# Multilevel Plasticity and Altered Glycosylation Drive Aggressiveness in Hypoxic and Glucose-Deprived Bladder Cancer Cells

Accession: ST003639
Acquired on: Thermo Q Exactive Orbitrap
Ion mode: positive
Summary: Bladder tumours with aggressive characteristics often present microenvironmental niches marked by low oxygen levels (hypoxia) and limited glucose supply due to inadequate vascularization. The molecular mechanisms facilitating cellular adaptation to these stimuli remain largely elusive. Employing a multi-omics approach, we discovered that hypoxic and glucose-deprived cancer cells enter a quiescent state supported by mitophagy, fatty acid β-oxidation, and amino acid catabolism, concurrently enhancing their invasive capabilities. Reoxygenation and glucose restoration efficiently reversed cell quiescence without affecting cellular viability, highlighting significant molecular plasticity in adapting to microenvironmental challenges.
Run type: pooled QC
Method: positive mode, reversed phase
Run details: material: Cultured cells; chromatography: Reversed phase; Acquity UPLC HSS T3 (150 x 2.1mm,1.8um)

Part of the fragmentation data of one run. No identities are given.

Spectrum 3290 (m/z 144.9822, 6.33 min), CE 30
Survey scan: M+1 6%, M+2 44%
122.0196 (100), 121.9666 (94), 103.9561 (88), 62.9300 (64), 84.9604 (63), 104.0094 (21), 60.9874 (16), 131.9618 (4)

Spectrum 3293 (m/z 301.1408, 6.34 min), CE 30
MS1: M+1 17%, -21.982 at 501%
254.8898 (100), 208.8834 (95), 165.0484 (92), 236.8785 (82), 190.8733 (68), 301.1379 (63), 172.8622 (60), 84.9603 (58), 164.9939 (57), 226.8928 (49)

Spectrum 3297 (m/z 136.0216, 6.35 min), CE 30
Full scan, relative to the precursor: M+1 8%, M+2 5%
136.0216 (100), 109.0109 (3)

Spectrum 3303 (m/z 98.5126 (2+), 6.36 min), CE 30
113.9641 (100), 87.0047 (92), 56.9657 (41), 81.0706 (32), 131.9745 (23), 72.9379 (22), 77.9995 (19), 112.9672 (18), 74.9984 (14), 86.5063 (13)

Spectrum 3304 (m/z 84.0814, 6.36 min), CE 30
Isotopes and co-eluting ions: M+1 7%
71.9527 (100), 84.0816 (74), 56.9657 (51), 59.0441 (50)

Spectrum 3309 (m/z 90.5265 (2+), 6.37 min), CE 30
56.9657 (100), 73.0485 (20), 67.5106 (15), 72.0814 (15), 58.5055 (10), 79.0186 (10)

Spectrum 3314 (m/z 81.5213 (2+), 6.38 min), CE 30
65.9944 (100), 56.9657 (57), 79.0548 (46), 63.0073 (28), 67.5106 (7), 64.0152 (7), 71.0297 (5), 94.6746 (5), 55.4908 (5), 75.6756 (5)

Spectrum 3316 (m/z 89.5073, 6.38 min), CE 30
72.0452 (100), 73.0486 (4)

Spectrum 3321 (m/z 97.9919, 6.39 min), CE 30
87.0047 (100), 56.9657 (58), 77.9994 (24), 72.9379 (17), 74.9983 (17), 71.9411 (9)

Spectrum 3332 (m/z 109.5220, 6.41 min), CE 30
87.0047 (100), 77.9995 (24), 72.9379 (5), 86.0071 (4), 96.0098 (4)

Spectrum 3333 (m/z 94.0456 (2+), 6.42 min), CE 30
71.0299 (100), 71.5304 (17), 62.0247 (15), 80.0351 (10), 59.5219 (8), 82.0145 (6), 82.5377 (6), 100.0249 (5)

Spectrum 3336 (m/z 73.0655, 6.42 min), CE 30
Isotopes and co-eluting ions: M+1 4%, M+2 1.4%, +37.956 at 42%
73.0656 (100), 55.0551 (4), 61.3404 (3), 57.0343 (3), 71.0297 (3), 50.1490 (2)

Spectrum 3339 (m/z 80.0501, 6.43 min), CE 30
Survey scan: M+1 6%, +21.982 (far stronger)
80.0502 (100), 63.9986 (22), 61.0114 (6), 65.0019 (2), 65.9943 (2), 64.9979 (2), 53.0031 (2)

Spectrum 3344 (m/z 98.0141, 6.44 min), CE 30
87.0047 (100), 56.9657 (67), 72.9379 (27), 77.9994 (22), 74.9984 (15), 71.9409 (10), 86.0070 (4)

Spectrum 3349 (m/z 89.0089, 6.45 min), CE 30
72.0452 (100)

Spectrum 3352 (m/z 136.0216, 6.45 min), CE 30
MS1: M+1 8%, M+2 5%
136.0217 (100), 109.0110 (2)

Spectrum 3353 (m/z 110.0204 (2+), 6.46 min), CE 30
87.0047 (100), 113.9641 (78), 77.9995 (24), 131.9745 (17), 86.5064 (16), 112.9673 (15), 72.9379 (6), 87.5063 (5), 96.0099 (4), 77.5012 (4)

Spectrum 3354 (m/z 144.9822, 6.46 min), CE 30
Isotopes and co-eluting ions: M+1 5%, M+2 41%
121.9665 (100), 103.9561 (91), 122.0195 (76), 84.9605 (51), 62.9299 (49), 104.0092 (19), 60.9873 (15)

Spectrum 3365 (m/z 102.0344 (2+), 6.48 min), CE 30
56.9657 (100), 79.0186 (43), 74.0972 (34), 70.0134 (17), 67.5108 (14), 88.0239 (11), 58.0660 (11), 58.5055 (9), 74.0608 (7), 72.0816 (5)

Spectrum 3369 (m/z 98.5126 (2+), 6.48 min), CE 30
113.9642 (100), 87.0048 (90), 56.9657 (56), 81.0707 (42), 72.9380 (25), 131.9745 (22), 77.9996 (20), 112.9673 (19), 74.9984 (12), 79.0551 (11)

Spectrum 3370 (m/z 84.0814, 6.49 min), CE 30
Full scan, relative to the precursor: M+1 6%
72.0287 (100), 71.9528 (74), 84.0821 (64), 61.6495 (50), 68.7262 (49), 50.7535 (47)

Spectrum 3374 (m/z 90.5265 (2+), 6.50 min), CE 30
56.9657 (100), 73.0484 (17), 72.0816 (16), 67.5107 (13), 79.0186 (12), 58.5054 (4)

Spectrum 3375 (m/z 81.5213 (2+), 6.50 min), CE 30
65.9944 (100), 56.9656 (45), 79.0550 (41), 63.0072 (40), 71.0298 (8), 53.0393 (6), 58.5054 (5), 145.8455 (5), 92.6189 (5), 106.8447 (5)

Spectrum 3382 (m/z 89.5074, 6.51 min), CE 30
72.0452 (100), 73.0485 (4)

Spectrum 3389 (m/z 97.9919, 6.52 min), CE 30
87.0047 (100), 56.9657 (53), 72.9378 (19), 77.9993 (18), 74.9986 (14), 71.9409 (9)

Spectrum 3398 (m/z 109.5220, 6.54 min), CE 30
87.0047 (100), 77.9995 (26), 72.9379 (5), 74.9984 (5), 86.0072 (4), 96.0099 (4)

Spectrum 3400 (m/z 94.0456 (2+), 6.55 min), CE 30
71.0299 (100), 71.5304 (17), 62.0247 (14), 80.0351 (11), 59.5220 (8), 82.0145 (7), 100.0249 (5)

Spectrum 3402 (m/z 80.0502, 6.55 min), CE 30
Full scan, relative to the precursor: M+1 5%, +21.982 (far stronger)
80.0502 (100), 63.9986 (20), 61.0115 (5), 65.9943 (2), 65.0019 (2), 53.0394 (2), 64.9980 (2)

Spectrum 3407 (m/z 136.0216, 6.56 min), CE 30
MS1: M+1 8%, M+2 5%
136.0217 (100), 109.0111 (2)

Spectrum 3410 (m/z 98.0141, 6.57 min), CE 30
87.0047 (100), 56.9657 (73), 72.9379 (26), 74.9986 (25), 77.9996 (18), 71.9410 (12), 96.0100 (10)

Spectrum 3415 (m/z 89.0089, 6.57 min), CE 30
72.0452 (100)

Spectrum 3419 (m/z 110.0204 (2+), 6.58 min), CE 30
87.0047 (100), 113.9641 (72), 77.9995 (20), 86.5063 (18), 131.9745 (16), 112.9672 (14), 87.5063 (6), 72.9379 (6), 77.5010 (4)

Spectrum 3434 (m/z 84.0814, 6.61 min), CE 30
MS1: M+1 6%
53.0030 (100), 56.9660 (86), 58.1946 (65), 63.9049 (64)

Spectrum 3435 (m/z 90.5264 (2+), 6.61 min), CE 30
56.9657 (100), 73.0484 (17), 67.5107 (17), 72.0817 (14), 58.5053 (13), 79.0185 (12), 165.0569 (4)

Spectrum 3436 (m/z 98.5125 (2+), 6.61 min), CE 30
113.9641 (100), 87.0047 (80), 56.9657 (49), 81.0706 (41), 72.9379 (22), 77.9995 (20), 112.9672 (20), 131.9741 (15), 86.5061 (15), 79.0550 (13)

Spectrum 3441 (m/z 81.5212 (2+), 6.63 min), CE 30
65.9944 (100), 79.0549 (46), 56.9657 (41), 63.0073 (35), 71.0300 (9), 53.0395 (7), 58.5053 (5), 69.6425 (5), 64.0151 (5), 145.5024 (5)

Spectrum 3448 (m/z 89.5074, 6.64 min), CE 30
72.0452 (100)

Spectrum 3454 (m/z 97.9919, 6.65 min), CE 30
87.0047 (100), 56.9657 (65), 77.9995 (31), 72.9380 (24), 74.9985 (16), 71.9411 (9)

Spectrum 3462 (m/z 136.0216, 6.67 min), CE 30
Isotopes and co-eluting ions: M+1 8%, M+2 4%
136.0218 (100), 109.0111 (2)

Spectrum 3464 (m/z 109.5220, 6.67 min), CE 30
87.0047 (100), 77.9995 (27), 72.9379 (6), 74.9984 (5), 86.0071 (4)

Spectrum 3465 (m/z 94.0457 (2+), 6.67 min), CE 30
71.0299 (100), 71.5305 (12), 62.0247 (12), 80.0351 (10), 59.5220 (8), 82.0145 (7), 82.5379 (5), 100.0248 (4), 72.0287 (4)

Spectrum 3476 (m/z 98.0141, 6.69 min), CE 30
87.0047 (100), 56.9657 (61), 72.9379 (27), 77.9995 (22), 74.9983 (15), 71.9411 (9)

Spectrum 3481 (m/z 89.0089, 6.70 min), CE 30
72.0452 (100)

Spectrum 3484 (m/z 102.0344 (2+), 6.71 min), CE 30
56.9657 (100), 79.0186 (38), 74.0972 (30), 70.0134 (20), 67.5108 (12), 58.5055 (10), 58.0661 (8), 88.0238 (8), 74.0610 (5), 72.0815 (5)

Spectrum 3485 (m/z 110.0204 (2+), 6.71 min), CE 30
87.0047 (100), 113.9641 (75), 77.9995 (20), 86.5063 (17), 131.9745 (16), 112.9672 (16), 74.9984 (6), 77.5011 (6), 72.9379 (6), 87.5065 (4)

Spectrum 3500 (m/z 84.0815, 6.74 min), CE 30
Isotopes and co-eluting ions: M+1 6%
71.9526 (100), 72.0287 (94), 84.0816 (84), 56.9656 (70)

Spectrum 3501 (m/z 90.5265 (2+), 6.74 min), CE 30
56.9657 (100), 67.5107 (16), 73.0487 (15), 72.0816 (14), 58.5056 (7), 79.0189 (7)

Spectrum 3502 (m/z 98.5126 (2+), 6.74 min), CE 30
113.9641 (100), 87.0047 (86), 56.9657 (49), 81.0706 (28), 77.9996 (22), 72.9380 (20), 112.9671 (19), 131.9746 (17), 86.5062 (16), 74.9984 (15)

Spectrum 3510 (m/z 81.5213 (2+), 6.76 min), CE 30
65.9944 (100), 56.9656 (68), 79.0550 (61), 63.0073 (25), 71.0302 (8), 119.7296 (7), 67.5107 (6), 114.3465 (6), 119.3636 (5), 73.9961 (5)

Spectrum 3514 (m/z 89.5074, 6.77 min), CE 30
72.0452 (100), 73.0485 (4)

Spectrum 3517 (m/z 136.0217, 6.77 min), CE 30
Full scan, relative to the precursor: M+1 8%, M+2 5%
136.0217 (100), 109.0113 (2)

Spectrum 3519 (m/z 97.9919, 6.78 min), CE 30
87.0046 (100), 56.9657 (78), 72.9379 (28), 77.9995 (24), 74.9983 (16), 71.9411 (11)

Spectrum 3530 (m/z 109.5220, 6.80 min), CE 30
87.0047 (100), 77.9995 (26), 74.9983 (6), 72.9379 (6), 86.0072 (5), 96.0098 (4)

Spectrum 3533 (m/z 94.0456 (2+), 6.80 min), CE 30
71.0299 (100), 62.0247 (14), 71.5304 (13), 80.0351 (11), 59.5220 (8), 82.0146 (5), 72.0287 (5), 82.5378 (4), 100.0249 (4)

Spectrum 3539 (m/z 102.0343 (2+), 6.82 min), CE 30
56.9657 (100), 79.0186 (38), 74.0972 (27), 70.0135 (18), 88.0239 (13), 67.5108 (12), 58.5055 (8), 58.0660 (8), 74.0608 (6), 72.0815 (5)

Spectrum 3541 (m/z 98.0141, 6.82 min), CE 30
87.0047 (100), 56.9657 (76), 72.9379 (26), 77.9995 (23), 74.9983 (22), 71.9411 (14)

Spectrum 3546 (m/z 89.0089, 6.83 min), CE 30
72.0452 (100)

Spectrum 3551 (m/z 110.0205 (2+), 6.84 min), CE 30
87.0047 (100), 113.9641 (77), 77.9995 (22), 86.5063 (18), 112.9672 (17), 131.9745 (16), 87.5065 (6), 72.9379 (5), 74.9985 (4), 77.5010 (4)

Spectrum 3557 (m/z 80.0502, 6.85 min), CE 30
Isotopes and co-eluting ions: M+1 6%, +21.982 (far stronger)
80.0502 (100), 63.9986 (19), 61.0115 (5), 65.0019 (3), 53.0395 (2), 64.9980 (2), 65.9944 (2), 62.0147 (1), 53.0031 (1)

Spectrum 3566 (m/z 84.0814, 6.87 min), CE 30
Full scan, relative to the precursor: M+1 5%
72.0286 (100), 56.9657 (51), 62.0374 (43), 81.9103 (40)

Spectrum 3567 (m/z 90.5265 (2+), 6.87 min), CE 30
56.9657 (100), 73.0485 (23), 79.0187 (14), 72.0817 (14), 67.5108 (11), 58.5054 (10), 165.0657 (5)

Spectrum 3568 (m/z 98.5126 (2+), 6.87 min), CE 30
113.9641 (100), 87.0047 (81), 56.9657 (53), 81.0706 (40), 77.9994 (22), 131.9743 (20), 72.9380 (20), 112.9675 (18), 79.0549 (17), 86.5064 (13)

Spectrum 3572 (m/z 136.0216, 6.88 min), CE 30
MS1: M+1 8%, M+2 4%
136.0217 (100), 109.0109 (2)

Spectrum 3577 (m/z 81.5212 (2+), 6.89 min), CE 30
65.9943 (100), 56.9656 (51), 79.0549 (40), 63.0073 (35), 64.0151 (8), 127.3210 (5), 97.6178 (5), 64.0525 (5), 100.1316 (5), 73.2515 (5)

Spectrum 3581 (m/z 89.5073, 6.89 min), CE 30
72.0452 (100), 73.0485 (5)

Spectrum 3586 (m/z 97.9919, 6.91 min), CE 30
87.0046 (100), 56.9656 (69), 77.9995 (26), 72.9378 (20), 74.9983 (16), 71.9411 (13), 65.9931 (5), 56.9430 (4)

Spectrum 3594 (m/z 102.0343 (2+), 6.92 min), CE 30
56.9657 (100), 79.0186 (36), 74.0972 (28), 70.0133 (17), 67.5107 (14), 58.5055 (11), 58.0661 (8), 88.0237 (8), 74.0608 (6)

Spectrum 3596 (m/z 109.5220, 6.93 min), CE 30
87.0047 (100), 77.9995 (26), 74.9984 (6), 86.0072 (5), 72.9379 (5)

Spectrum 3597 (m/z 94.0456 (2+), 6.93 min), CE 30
71.0299 (100), 71.5304 (13), 62.0246 (12), 80.0351 (9), 59.5219 (9), 82.0145 (6), 72.0286 (5), 100.0249 (4)

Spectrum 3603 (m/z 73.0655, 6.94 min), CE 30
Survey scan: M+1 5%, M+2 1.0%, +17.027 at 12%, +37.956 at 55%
73.0656 (100), 55.0551 (5), 53.0032 (3), 67.6273 (3), 69.0161 (3), 67.6146 (3)

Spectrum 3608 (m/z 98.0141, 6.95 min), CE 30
87.0048 (100), 56.9657 (80), 72.9380 (27), 74.9984 (24), 77.9996 (14), 71.9411 (14)

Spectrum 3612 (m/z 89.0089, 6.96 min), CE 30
72.0452 (100)

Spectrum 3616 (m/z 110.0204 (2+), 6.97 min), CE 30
87.0046 (100), 113.9640 (78), 86.5062 (23), 77.9994 (23), 112.9671 (19), 131.9744 (16), 87.5062 (6), 72.9379 (5), 74.9983 (5), 77.5010 (5)

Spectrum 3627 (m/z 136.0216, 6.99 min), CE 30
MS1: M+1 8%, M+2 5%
136.0217 (100), 109.0114 (3)

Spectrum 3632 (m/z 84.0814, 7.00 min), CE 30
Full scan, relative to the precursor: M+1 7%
56.9656 (100), 53.0032 (78), 55.0550 (62), 56.1845 (61)

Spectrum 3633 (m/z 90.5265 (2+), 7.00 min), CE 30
56.9657 (100), 73.0485 (23), 67.5107 (18), 72.0816 (17), 58.5055 (15), 79.0187 (11), 65.0394 (5)

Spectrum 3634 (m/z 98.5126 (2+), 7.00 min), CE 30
87.0047 (100), 113.9641 (98), 56.9657 (74), 81.0706 (61), 112.9671 (33), 72.9379 (28), 79.0550 (23), 131.9744 (23), 86.5062 (18), 77.9995 (17)

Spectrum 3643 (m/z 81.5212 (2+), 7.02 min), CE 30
65.9944 (100), 79.0548 (52), 56.9658 (44), 63.0073 (23), 67.5106 (7), 53.0394 (6), 58.5055 (6), 145.7024 (5), 71.0299 (5), 129.5543 (5)

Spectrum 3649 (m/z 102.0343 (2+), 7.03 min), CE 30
56.9657 (100), 79.0186 (37), 74.0972 (29), 70.0134 (17), 67.5107 (15), 58.5054 (12), 88.0237 (10), 58.0659 (10), 74.0609 (5)

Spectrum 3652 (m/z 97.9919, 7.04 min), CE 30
87.0047 (100), 56.9657 (87), 77.9995 (26), 72.9378 (24), 74.9985 (21), 71.9410 (14), 65.9931 (4)

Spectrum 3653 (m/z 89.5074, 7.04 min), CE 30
72.0452 (100), 73.0484 (5)

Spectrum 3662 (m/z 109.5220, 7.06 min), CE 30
87.0047 (100), 77.9995 (26), 74.9984 (7), 86.0071 (5), 72.9378 (5), 71.9411 (5), 96.0099 (5)

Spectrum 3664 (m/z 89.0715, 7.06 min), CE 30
72.0452 (100), 89.0716 (6)

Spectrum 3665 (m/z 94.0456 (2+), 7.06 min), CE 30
71.0299 (100), 71.5304 (13), 62.0246 (12), 80.0351 (10), 59.5220 (8), 82.0145 (7), 100.0250 (5)

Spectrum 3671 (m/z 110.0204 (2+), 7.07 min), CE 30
87.0047 (100), 113.9641 (78), 86.5063 (24), 77.9995 (22), 112.9672 (21), 131.9744 (16), 87.5063 (6), 74.9983 (6), 72.9379 (6), 96.0099 (4)

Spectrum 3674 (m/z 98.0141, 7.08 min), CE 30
87.0047 (100), 56.9657 (74), 72.9380 (21), 74.9984 (18), 77.9995 (17), 71.9410 (12)

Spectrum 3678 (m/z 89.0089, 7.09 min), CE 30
72.0452 (100)

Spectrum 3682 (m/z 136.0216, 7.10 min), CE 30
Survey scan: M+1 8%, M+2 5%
136.0217 (100), 109.0113 (2)

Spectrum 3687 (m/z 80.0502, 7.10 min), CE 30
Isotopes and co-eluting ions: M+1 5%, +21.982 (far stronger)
80.0502 (100), 63.9986 (18), 61.0116 (4), 65.0019 (2), 65.9944 (2), 53.0394 (2), 53.0031 (1), 64.9982 (1)

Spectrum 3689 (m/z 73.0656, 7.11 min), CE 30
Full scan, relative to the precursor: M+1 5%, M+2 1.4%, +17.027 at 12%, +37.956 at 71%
73.0656 (100), 53.0031 (5), 69.2135 (3)

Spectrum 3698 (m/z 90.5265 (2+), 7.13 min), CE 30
56.9657 (100), 73.0485 (24), 72.0816 (22), 79.0186 (17), 67.5106 (16), 165.0770 (4)

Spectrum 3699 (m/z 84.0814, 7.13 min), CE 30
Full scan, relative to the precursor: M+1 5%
72.0289 (100), 69.6842 (60), 51.7019 (60), 53.0031 (59), 54.1167 (58), 67.2335 (54)

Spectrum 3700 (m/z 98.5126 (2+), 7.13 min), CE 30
113.9641 (100), 87.0047 (93), 56.9657 (81), 81.0706 (60), 112.9673 (29), 72.9380 (28), 79.0551 (23), 74.9985 (21), 131.9744 (20), 77.9996 (19)

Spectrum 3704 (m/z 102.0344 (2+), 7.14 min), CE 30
56.9657 (100), 79.0186 (40), 74.0972 (35), 70.0134 (23), 58.0661 (10), 88.0238 (10), 67.5108 (10), 58.5055 (9), 72.0816 (5), 74.0608 (5)

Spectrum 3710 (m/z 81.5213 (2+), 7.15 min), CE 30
65.9944 (100), 79.0549 (65), 56.9656 (53), 63.0073 (26), 71.0300 (9), 150.7355 (6), 53.0395 (6), 92.5593 (5), 88.7833 (5), 58.3477 (5)

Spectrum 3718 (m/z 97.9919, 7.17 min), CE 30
87.0047 (100), 56.9657 (93), 74.9984 (24), 77.9995 (22), 72.9379 (22), 71.9411 (15), 65.9932 (5)

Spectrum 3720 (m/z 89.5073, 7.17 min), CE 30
72.0452 (100), 73.0486 (5)

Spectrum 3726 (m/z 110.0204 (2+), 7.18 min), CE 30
87.0047 (100), 113.9640 (72), 86.5063 (24), 77.9995 (21), 112.9672 (20), 131.9744 (16), 74.9984 (6), 72.9379 (6), 87.5063 (6), 77.5010 (5)

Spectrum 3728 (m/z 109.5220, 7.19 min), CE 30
87.0047 (100), 77.9995 (27), 74.9983 (6), 72.9379 (5), 71.9411 (4)

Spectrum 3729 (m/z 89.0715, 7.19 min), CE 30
72.0452 (100), 89.0716 (8)
